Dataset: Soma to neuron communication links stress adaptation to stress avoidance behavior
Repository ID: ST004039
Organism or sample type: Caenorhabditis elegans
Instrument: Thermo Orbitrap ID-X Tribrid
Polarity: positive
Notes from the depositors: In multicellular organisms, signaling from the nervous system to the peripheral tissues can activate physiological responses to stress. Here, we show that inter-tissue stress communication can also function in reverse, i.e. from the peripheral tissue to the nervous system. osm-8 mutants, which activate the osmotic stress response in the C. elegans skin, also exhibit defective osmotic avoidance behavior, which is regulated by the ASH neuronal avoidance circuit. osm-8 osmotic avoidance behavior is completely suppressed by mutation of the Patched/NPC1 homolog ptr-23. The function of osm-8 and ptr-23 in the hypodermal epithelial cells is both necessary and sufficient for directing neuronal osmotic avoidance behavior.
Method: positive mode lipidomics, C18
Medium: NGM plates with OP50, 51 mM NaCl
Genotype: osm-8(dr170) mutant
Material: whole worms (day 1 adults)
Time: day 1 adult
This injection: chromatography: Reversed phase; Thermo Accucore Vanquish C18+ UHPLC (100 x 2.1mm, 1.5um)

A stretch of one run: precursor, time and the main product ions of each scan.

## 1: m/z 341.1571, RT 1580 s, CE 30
|m/z|Intensität|
|:-:|:-:|
|341.1563|837|
|209.0782|1000|
|138.6809|734|
|126.3183|756|
|79.6617|712|
|75.6922|697|
|60.5350|736|
|52.5858|659|
|50.0745|700|

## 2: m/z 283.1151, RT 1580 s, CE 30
|m/z|Intensität|
|:-:|:-:|
|283.1165|424|
|209.8803|250|
|202.8912|231|
|172.8797|217|
|121.1488|240|
|118.9717|615|
|108.1327|239|
|104.9918|1000|
|58.9934|187|

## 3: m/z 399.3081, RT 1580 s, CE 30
|m/z|Intensität|
|:-:|:-:|
|399.3076|1000|
|263.3249|324|
|262.7222|236|
|103.2134|253|
|66.5957|267|
|56.5693|246|

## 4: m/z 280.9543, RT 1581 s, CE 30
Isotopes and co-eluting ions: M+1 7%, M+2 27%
|m/z|Intensität|
|:-:|:-:|
|246.2890|52|
|149.0240|71|
|104.9921|1000|
|72.9847|56|

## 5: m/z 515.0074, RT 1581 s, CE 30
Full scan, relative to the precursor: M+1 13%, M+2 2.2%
|m/z|Intensität|
|:-:|:-:|
|268.9985|600|
|187.0164|42|
|186.9952|1000|
|104.9922|465|

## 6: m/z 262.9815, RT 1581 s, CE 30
|m/z|Intensität|
|:-:|:-:|
|146.1542|107|
|132.1380|1000|
|132.0446|51|
|120.1244|57|
|104.9921|487|
|88.9632|50|
|59.0123|46|

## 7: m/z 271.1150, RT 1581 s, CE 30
|m/z|Intensität|
|:-:|:-:|
|154.1201|311|
|153.9595|122|
|140.1044|344|
|115.0353|122|
|107.9666|514|
|104.9921|1000|
|72.9023|143|
|52.9744|120|
|52.0011|118|

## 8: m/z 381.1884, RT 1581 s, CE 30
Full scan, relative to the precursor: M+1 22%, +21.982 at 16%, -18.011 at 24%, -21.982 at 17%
|m/z|Intensität|
|:-:|:-:|
|346.1299|945|
|244.2773|955|
|190.6304|869|
|160.4825|963|
|82.3732|833|
|54.7028|1000|

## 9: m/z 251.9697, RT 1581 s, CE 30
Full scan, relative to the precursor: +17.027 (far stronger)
|m/z|Intensität|
|:-:|:-:|
|156.4815|957|
|140.9159|1000|
|118.5021|936|
|97.1310|995|
|80.0628|906|

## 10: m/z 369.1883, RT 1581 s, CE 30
|m/z|Intensität|
|:-:|:-:|
|369.1888|324|
|305.0884|227|
|205.0440|333|
|123.1177|204|
|104.9921|1000|
|67.0848|192|

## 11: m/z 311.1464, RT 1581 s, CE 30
|m/z|Intensität|
|:-:|:-:|
|211.4889|727|
|165.7534|1000|
|115.3606|794|
|95.9805|960|
|78.6924|821|
|78.5905|865|
|67.8209|816|
|66.2616|757|
|61.6498|732|

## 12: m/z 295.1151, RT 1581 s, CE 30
|m/z|Intensität|
|:-:|:-:|
|295.1524|332|
|295.1147|1000|

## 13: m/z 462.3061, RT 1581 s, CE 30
|m/z|Intensität|
|:-:|:-:|
|301.0189|659|
|225.8605|606|
|133.9822|788|
|102.1275|1000|
|88.1121|958|
|59.0603|769|

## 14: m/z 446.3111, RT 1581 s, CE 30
|m/z|Intensität|
|:-:|:-:|
|282.9501|142|
|281.9528|288|
|268.7541|102|
|245.1291|104|
|186.9957|208|
|104.9920|1000|
|88.1119|395|

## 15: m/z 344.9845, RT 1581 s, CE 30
|m/z|Intensität|
|:-:|:-:|
|262.9818|440|
|197.0779|94|
|153.8183|80|
|104.9921|1000|
|100.0288|107|
|67.0526|88|
|51.8970|90|

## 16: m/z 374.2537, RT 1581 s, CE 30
|m/z|Intensität|
|:-:|:-:|
|339.3258|708|
|184.1019|644|
|88.1120|1000|
|54.9768|700|

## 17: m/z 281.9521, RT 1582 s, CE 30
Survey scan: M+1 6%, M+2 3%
|m/z|Intensität|
|:-:|:-:|
|104.9921|1000|

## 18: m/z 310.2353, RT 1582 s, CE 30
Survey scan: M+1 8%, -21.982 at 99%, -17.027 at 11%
|m/z|Intensität|
|:-:|:-:|
|298.1319|869|
|249.2747|1000|

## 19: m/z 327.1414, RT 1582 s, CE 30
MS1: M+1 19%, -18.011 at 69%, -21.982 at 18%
|m/z|Intensität|
|:-:|:-:|
|154.8787|788|
|137.0569|1000|
|85.9056|829|
|56.0233|796|

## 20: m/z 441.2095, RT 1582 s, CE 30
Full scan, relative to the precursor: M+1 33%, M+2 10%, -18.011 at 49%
|m/z|Intensität|
|:-:|:-:|
|155.2480|892|
|102.0070|796|
|66.2807|1000|
|55.9880|846|

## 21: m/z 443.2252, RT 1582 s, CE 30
|m/z|Intensität|
|:-:|:-:|
|414.7796|756|
|321.2307|819|
|269.2138|774|
|199.8822|806|
|181.0834|1000|
|88.1126|932|

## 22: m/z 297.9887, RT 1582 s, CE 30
|m/z|Intensität|
|:-:|:-:|
|184.5557|255|
|147.6392|267|
|133.9826|1000|
|118.2958|326|
|103.0516|270|
|53.4983|286|

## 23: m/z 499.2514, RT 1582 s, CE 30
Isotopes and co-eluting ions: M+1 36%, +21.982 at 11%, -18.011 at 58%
|m/z|Intensität|
|:-:|:-:|
|123.0416|962|
|67.5881|1000|
|59.5951|826|

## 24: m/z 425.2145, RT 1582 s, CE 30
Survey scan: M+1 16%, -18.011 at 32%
|m/z|Intensität|
|:-:|:-:|
|381.3997|683|
|337.7352|687|
|123.0414|1000|
|68.4821|760|
|60.6158|708|
|51.4243|815|

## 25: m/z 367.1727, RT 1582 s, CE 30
|m/z|Intensität|
|:-:|:-:|
|248.1460|283|
|202.9680|296|
|141.8706|271|
|123.0413|365|
|120.9868|336|
|120.9669|858|
|116.8915|296|
|104.9922|1000|
|66.0940|271|
|63.9235|312|

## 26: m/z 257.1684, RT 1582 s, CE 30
|m/z|Intensität|
|:-:|:-:|
|257.1693|553|
|175.0348|487|
|140.1042|1000|
|58.0572|179|

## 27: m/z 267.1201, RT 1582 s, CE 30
|m/z|Intensität|
|:-:|:-:|
|267.1204|1000|
|237.6628|469|
|200.2751|440|
|189.5772|428|
|134.7434|371|
|125.5226|452|
|104.9922|454|
|62.7748|362|
|58.5977|519|

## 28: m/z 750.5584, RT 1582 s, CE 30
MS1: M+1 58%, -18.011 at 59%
|m/z|Intensität|
|:-:|:-:|
|336.3256|309|
|309.0235|296|
|270.1186|318|
|161.2102|274|
|116.9692|281|
|88.1121|1000|
|78.9177|297|

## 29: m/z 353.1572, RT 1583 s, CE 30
|m/z|Intensität|
|:-:|:-:|
|187.3497|231|
|186.9955|768|
|117.1908|217|
|115.8336|208|
|104.9923|1000|
|67.2812|232|

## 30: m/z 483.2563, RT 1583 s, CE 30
|m/z|Intensität|
|:-:|:-:|
|243.2919|673|
|133.0864|750|
|123.0412|877|
|89.0593|1000|

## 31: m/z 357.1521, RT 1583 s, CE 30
|m/z|Intensität|
|:-:|:-:|
|235.8701|802|
|174.6168|802|
|95.0652|734|
|88.1125|1000|
|86.8576|780|
|82.4307|741|

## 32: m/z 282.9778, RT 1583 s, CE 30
|m/z|Intensität|
|:-:|:-:|
|175.0027|60|
|150.9490|62|
|118.9717|209|
|104.9920|1000|

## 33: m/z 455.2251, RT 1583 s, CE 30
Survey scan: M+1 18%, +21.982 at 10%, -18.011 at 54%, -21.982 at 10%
|m/z|Intensität|
|:-:|:-:|
|414.8815|981|
|370.9672|821|
|269.1718|892|
|104.9922|1000|

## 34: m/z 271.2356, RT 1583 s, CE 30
|m/z|Intensität|
|:-:|:-:|
|188.9991|80|
|186.9953|156|
|140.1045|122|
|107.9664|517|
|106.9965|169|
|104.9919|1000|

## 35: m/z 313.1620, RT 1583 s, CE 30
|m/z|Intensität|
|:-:|:-:|
|313.1633|674|
|209.0869|320|
|189.0719|375|
|181.0838|463|
|160.1445|308|
|62.9818|1000|

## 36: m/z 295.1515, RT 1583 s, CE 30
|m/z|Intensität|
|:-:|:-:|
|295.1502|1000|
|254.7793|550|
|128.9538|774|

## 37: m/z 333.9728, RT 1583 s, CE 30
|m/z|Intensität|
|:-:|:-:|
|135.1160|429|
|109.0651|498|
|104.9923|1000|
|89.8722|453|

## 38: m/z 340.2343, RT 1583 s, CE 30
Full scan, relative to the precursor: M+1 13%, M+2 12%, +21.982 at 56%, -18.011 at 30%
|m/z|Intensität|
|:-:|:-:|
|340.2348|986|
|203.2147|86|
|171.1125|1000|
|86.0598|548|

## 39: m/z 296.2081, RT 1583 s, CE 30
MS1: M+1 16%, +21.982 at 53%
|m/z|Intensität|
|:-:|:-:|
|296.2079|1000|
|211.1555|171|
|210.1480|66|
|180.1546|64|
|128.9534|81|

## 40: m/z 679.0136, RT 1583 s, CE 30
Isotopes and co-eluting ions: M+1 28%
|m/z|Intensität|
|:-:|:-:|
|268.9993|1000|
|264.6978|388|
|186.9960|524|
|94.9355|327|

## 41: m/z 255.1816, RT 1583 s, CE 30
|m/z|Intensität|
|:-:|:-:|
|255.1810|1000|
|173.0182|334|
|170.1300|264|
|104.9918|521|
|90.0202|215|
|56.9729|211|

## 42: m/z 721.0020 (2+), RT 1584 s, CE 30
|m/z|Intensität|
|:-:|:-:|
|495.4909|52|
|474.9918|54|
|420.8837|53|
|406.2745|52|
|392.9893|260|
|229.0096|77|
|228.9833|1000|
|205.5336|49|
|181.4595|48|
|180.8114|50|
|165.3164|45|
|161.9894|48|

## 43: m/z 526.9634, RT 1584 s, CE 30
|m/z|Intensität|
|:-:|:-:|
|280.9551|623|
|186.9965|489|
|133.0864|411|
|114.9223|159|
|104.9920|1000|
|89.0591|379|

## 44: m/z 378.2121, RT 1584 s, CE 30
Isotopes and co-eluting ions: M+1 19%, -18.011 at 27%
|m/z|Intensität|
|:-:|:-:|
|332.8044|801|
|317.8628|863|
|183.0563|1000|
|98.1940|893|
|67.7345|755|
|54.4967|825|

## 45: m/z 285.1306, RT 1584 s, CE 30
|m/z|Intensität|
|:-:|:-:|
|238.3299|126|
|120.9866|1000|
|120.9663|394|
|104.9921|415|
|52.2669|151|

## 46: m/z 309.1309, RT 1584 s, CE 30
|m/z|Intensität|
|:-:|:-:|
|309.1311|1000|
|154.6116|258|
|131.0948|278|
|94.1635|282|
|69.3722|257|
|66.8027|235|

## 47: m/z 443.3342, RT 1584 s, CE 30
|m/z|Intensität|
|:-:|:-:|
|443.3364|1000|
|338.1681|391|
|147.9803|321|
|139.0732|402|
|123.0412|419|
|65.9570|345|
|59.0603|419|

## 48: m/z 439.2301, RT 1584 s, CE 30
|m/z|Intensität|
|:-:|:-:|
|439.2345|1000|
|371.1057|879|
|245.2976|728|
|119.9179|858|
|104.9931|925|
|92.9653|801|
|65.0431|669|

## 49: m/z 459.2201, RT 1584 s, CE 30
|m/z|Intensität|
|:-:|:-:|
|291.9917|311|
|146.0864|376|
|128.9538|688|
|74.9991|287|
|59.0604|1000|

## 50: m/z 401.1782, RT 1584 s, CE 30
|m/z|Intensität|
|:-:|:-:|
|88.1116|966|
|67.1007|640|
|65.9453|656|
|59.0604|1000|

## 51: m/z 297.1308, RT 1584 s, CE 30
|m/z|Intensität|
|:-:|:-:|
|297.1314|1000|
|59.9772|499|

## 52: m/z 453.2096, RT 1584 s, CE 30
|m/z|Intensität|
|:-:|:-:|
|383.3376|903|
|314.7896|890|
|152.7835|844|
|113.6682|1000|
|85.5199|824|

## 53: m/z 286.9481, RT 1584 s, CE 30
|m/z|Intensität|
|:-:|:-:|
|159.0525|566|
|146.9116|699|
|104.9921|1000|
|70.0104|654|

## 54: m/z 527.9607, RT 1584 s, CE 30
|m/z|Intensität|
|:-:|:-:|
|494.0184|402|
|473.1514|349|
|406.7039|332|
|186.9961|916|
|104.9923|1000|
|69.0684|394|

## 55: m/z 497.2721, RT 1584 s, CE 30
|m/z|Intensität|
|:-:|:-:|
|250.3900|945|
|243.3459|887|
|223.9940|874|
|155.8422|1000|
|76.5709|918|
|53.6198|868|

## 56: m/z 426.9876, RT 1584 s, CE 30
|m/z|Intensität|
|:-:|:-:|
|262.9829|1000|
|172.5712|415|
|104.9920|807|
|88.1119|754|
|58.3798|427|

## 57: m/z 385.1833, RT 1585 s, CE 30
|m/z|Intensität|
|:-:|:-:|
|186.9709|395|
|123.0417|656|
|109.0641|641|
|97.0648|1000|
|88.1122|413|
|59.0605|508|

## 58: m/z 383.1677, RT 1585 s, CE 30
|m/z|Intensität|
|:-:|:-:|
|336.3236|804|
|71.2397|728|
|59.5443|1000|
|58.5896|820|
|56.6480|930|
|51.6270|822|

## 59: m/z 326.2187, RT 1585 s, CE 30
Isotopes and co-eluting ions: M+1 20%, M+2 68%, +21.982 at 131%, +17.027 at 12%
|m/z|Intensität|
|:-:|:-:|
|326.2184|1000|
|306.1839|263|
|88.1123|220|
|66.0380|232|

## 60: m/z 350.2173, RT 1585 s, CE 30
|m/z|Intensität|
|:-:|:-:|
|268.9987|73|
|233.0521|42|
|186.9954|972|
|104.9921|1000|

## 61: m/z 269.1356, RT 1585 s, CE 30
|m/z|Intensität|
|:-:|:-:|
|186.9953|134|
|104.9921|1000|

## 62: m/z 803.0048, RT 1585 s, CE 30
|m/z|Intensität|
|:-:|:-:|
|445.5142|472|
|184.0731|1000|
|109.9259|527|
|102.6187|464|

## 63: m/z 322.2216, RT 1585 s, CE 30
|m/z|Intensität|
|:-:|:-:|
|193.6160|845|
|186.9444|854|
|164.4401|815|
|144.8849|966|
|103.5856|1000|
|66.1766|907|
|59.9300|850|

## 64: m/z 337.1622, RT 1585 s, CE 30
|m/z|Intensität|
|:-:|:-:|
|337.1669|1000|
|249.7492|594|
|173.0188|986|
|87.8735|595|
|64.9090|627|

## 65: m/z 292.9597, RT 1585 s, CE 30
|m/z|Intensität|
|:-:|:-:|
|192.7973|81|
|185.3924|91|
|179.3016|80|
|153.7882|77|
|128.9536|1000|
|113.2530|79|
|99.1891|67|
|67.8586|71|
|54.6490|71|
|51.5828|69|

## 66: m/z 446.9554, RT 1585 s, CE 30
|m/z|Intensität|
|:-:|:-:|
|393.6691|293|
|226.1941|316|
|104.9922|633|
|88.1121|1000|
|62.9870|271|
|59.0604|540|

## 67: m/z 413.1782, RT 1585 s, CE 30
|m/z|Intensität|
|:-:|:-:|
|301.1405|1000|
|271.1105|545|
|141.8611|676|

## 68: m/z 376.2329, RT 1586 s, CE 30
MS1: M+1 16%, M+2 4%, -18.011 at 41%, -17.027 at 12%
|m/z|Intensität|
|:-:|:-:|
|179.8242|469|
|128.9537|435|
|88.1120|833|
|59.0604|1000|

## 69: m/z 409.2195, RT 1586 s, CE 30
|m/z|Intensität|
|:-:|:-:|
|292.8438|1000|
|207.7836|796|
|74.0985|883|
|61.9228|750|

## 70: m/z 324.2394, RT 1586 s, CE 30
|m/z|Intensität|
|:-:|:-:|
|324.2394|821|
|259.0393|587|
|229.2201|712|
|219.7960|560|
|155.1183|1000|
|73.9067|583|

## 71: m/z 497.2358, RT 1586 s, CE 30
|m/z|Intensität|
|:-:|:-:|
|404.4432|706|
|330.3398|726|
|237.7428|765|
|166.0405|715|
|59.0603|1000|

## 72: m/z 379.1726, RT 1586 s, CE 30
|m/z|Intensität|
|:-:|:-:|
|332.0137|917|
|141.0702|1000|
|132.9885|850|
|67.9264|805|

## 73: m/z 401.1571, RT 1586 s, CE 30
|m/z|Intensität|
|:-:|:-:|
|264.1082|280|
|179.1346|252|
|88.1120|375|
|59.0604|1000|

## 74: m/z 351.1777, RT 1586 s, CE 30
|m/z|Intensität|
|:-:|:-:|
|351.1804|64|
|269.0000|62|
|186.9952|687|
|117.9005|47|
|113.1256|41|
|109.1003|43|
|104.9920|1000|
